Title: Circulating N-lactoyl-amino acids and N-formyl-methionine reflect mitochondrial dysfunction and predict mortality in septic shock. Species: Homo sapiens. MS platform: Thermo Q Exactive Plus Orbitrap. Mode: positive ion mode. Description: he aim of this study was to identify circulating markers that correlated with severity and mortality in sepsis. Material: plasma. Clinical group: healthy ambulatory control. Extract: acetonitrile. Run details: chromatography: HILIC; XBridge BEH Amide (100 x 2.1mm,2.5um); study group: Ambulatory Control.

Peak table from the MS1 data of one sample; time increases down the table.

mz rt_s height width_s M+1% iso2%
203.081 245 1.0e5 11 - -
228.076 245 9.5e4 5 - -
546.052 245 9.2e4 5 - -
263.150 245 7.5e4 5 - -
116.082 245 6.0e4 16 - -
133.097 245 5.9e4 14 - -
146.118 247 7.7e5 11 14 -
319.981 247 6.9e5 5 - -
276.017 247 5.5e5 5 - -
287.160 247 4.0e5 6 17 -
77.038 247 3.9e5 5 - -
74.024 247 1.9e5 8 - -
102.046 247 1.9e5 6 - -
463.078 247 1.5e5 5 - -
307.115 247 1.5e5 8 - -
85.028 247 1.4e5 3 - -
119.073 247 1.3e5 5 - -
105.070 247 1.2e5 7 - -
309.142 247 1.2e5 9 - -
104.062 247 1.1e5 5 - -
267.123 247 1.1e5 6 - -
307.144 247 1.1e5 6 - -
156.102 247 1.0e5 6 - -
183.102 247 9.1e4 8 - -
162.113 247 8.2e4 15 - -
164.926 247 8.1e4 7 - -
359.112 247 8.0e4 7 - -
112.087 247 6.1e4 12 - -
345.213 247 5.8e4 9 - -
147.113 247 5.5e4 15 - -
145.076 247 4.2e4 13 - -
167.084 248 9.6e5 7 - -
91.054 248 9.6e5 5 10 -
190.086 248 6.2e5 7 - -
175.079 248 5.3e5 6 - -
114.091 248 4.9e5 13 - -
222.079 248 3.9e5 6 - -
207.113 248 3.1e5 7 - -
188.176 248 2.9e5 45 - -
158.118 248 2.1e5 12 - -
163.086 248 2.0e5 6 - -
198.062 248 1.5e5 5 - -
148.076 248 1.4e5 7 - -
244.062 248 1.4e5 5 - -
758.568 248 1.3e5 9 45 -
128.107 248 1.3e5 7 - -
282.134 248 1.2e5 6 - -
164.074 248 1.1e5 10 - -
435.163 248 8.0e4 5 - -
115.075 248 7.8e4 5 - -
786.599 248 7.6e4 9 - -
282.027 248 7.5e4 7 - -
413.181 248 6.5e4 5 - -
170.092 248 6.4e4 12 - -
244.050 248 6.2e4 9 - -
155.045 248 6.0e4 25 - -
312.155 248 5.2e4 19 - -
385.143 249 1.1e6 5 - -
192.105 249 8.1e5 6 - -
136.076 249 7.9e5 7 11 -
253.056 249 7.8e5 7 12 -
247.048 249 7.2e5 7 14 -
303.095 249 5.8e5 3 16 -
281.113 249 4.8e5 6 21 -
85.028 249 3.6e5 6 - -
234.167 249 3.1e5 6 - -
214.144 249 2.4e5 7 - -
261.094 249 2.3e5 6 - -
424.153 249 2.0e5 5 - -
436.122 249 1.9e5 7 - -
397.111 249 1.9e5 6 - -
88.039 249 1.7e5 7 - -
174.055 249 1.6e5 8 - -
275.124 249 1.5e5 7 - -
477.213 249 1.3e5 9 32 -
236.171 249 1.2e5 6 - -
646.415 249 1.1e5 5 35 -
214.048 249 1.1e5 3 - -
513.299 249 9.7e4 8 - -
112.039 249 9.6e4 5 - -
146.081 249 9.0e4 11 - -
297.106 249 7.8e4 6 - -
440.117 249 7.5e4 5 - -
288.086 249 6.7e4 9 - -
651.371 249 6.0e4 8 - -
483.124 249 4.7e4 9 - -
117.066 249 4.2e4 35 - -
296.149 250 3.8e5 11 - -
258.020 250 3.1e5 5 - -
278.117 250 2.7e5 5 - -
152.032 250 2.3e5 5 - -
263.110 250 2.3e5 6 - -
203.053 250 1.9e5 12 - -
226.082 250 1.8e5 8 - -
264.028 250 1.7e5 5 - -
173.092 250 1.1e5 13 - -
228.026 250 1.1e5 5 - -
257.155 250 1.0e5 3 - -
74.071 250 9.8e4 8 - -
226.024 250 9.7e4 7 - -
376.125 250 9.4e4 5 - -
333.078 250 9.0e4 10 - -
300.180 250 7.7e4 18 - -
141.066 250 7.4e4 8 - -
134.118 250 7.3e4 21 - -
159.076 250 6.9e4 9 - -
308.173 250 6.4e4 6 - -
501.198 250 6.3e4 14 - -
153.066 250 5.5e4 13 - -
455.069 250 5.2e4 6 - -
256.118 251 6.4e5 6 - -
154.061 251 1.8e5 6 - -
135.003 251 1.7e5 12 - -
138.013 251 1.3e5 10 - -
256.097 251 1.1e5 5 - -
115.086 251 1.1e5 6 - -
204.042 251 9.7e4 7 - -
307.019 251 8.6e4 5 - -
233.151 251 8.2e4 8 - -
254.136 251 5.1e4 7 - -
246.108 252 4.0e5 6 - -
223.021 252 1.7e5 7 - -
203.139 252 1.6e5 7 - -
361.166 252 7.4e4 6 - -
217.118 254 9.6e5 6 9 -
444.223 254 2.8e5 6 27 -
351.158 254 2.2e5 7 - -
326.146 254 2.0e5 6 - -
86.069 254 1.6e5 6 - -
363.126 254 1.3e5 5 - -
239.100 254 9.9e4 7 - -
86.105 254 8.8e4 10 - -
275.171 254 8.5e4 6 - -
402.137 254 6.5e4 5 - -
219.035 254 5.0e4 6 - -
182.118 254 4.8e4 7 - -
86.123 255 1.8e5 5 - -
234.024 255 1.8e5 6 - -
188.092 255 1.6e5 6 - -
173.129 255 1.4e5 8 - -
235.019 255 1.3e5 5 - -
183.074 255 1.2e5 5 - -
86.101 255 1.1e5 6 - -
75.031 255 1.1e5 6 - -
86.087 255 1.1e5 6 - -
117.114 255 1.1e5 9 - -
408.180 255 1.0e5 15 - -
86.106 255 9.5e4 6 - -
99.067 255 9.4e4 51 - -
86.102 255 9.3e4 7 - -
358.207 255 6.5e4 5 - -
468.237 255 6.1e4 5 - -
73.028 255 5.6e4 6 - -
236.022 255 5.0e4 6 - -
329.142 256 1.8e5 5 - -
191.081 256 1.8e5 10 - -
153.090 256 9.9e4 7 - -
387.101 256 8.1e4 5 - -
180.102 256 7.0e4 6 - -
192.040 256 6.5e4 6 - -
154.084 256 5.5e4 6 - -
266.106 256 5.0e4 12 - -
206.045 256 4.6e4 7 - -
478.264 257 9.4e5 5 - -
176.029 257 7.2e5 5 - -
273.048 257 5.0e5 7 - -
364.196 257 3.4e5 5 - -
242.051 257 2.4e5 6 - -
90.055 257 1.8e5 7 - -
366.187 257 1.7e5 6 - -
264.034 257 1.2e5 7 - -
132.934 257 1.1e5 7 - -
97.076 257 1.1e5 11 - -
131.278 257 1.0e5 7 - -
184.064 257 9.5e4 6 - -
204.123 257 8.0e4 13 - -
103.050 257 7.9e4 23 - -
224.064 257 7.1e4 6 - -
70.065 257 6.6e4 12 - -
587.243 257 6.5e4 5 - -
89.035 257 6.2e4 36 - -
341.098 257 5.9e4 7 - -
233.988 257 4.5e4 5 - -
369.152 258 3.4e5 8 18 -
405.223 258 2.3e5 6 - -
132.066 258 1.9e5 5 - -
192.102 258 1.9e5 6 - -
181.046 258 1.4e5 5 - -
217.068 258 1.2e5 14 - -
371.032 258 9.9e4 6 - -
255.134 258 8.8e4 7 - -
286.115 258 7.7e4 11 - -
105.004 258 6.9e4 5 - -
274.165 258 6.8e4 14 - -
674.374 258 6.1e4 7 - -
283.033 259 6.5e5 7 10 6
187.058 259 5.9e5 7 - -
289.041 259 5.1e5 6 10 -
245.077 259 3.3e5 6 - -
184.133 259 1.3e5 7 - -
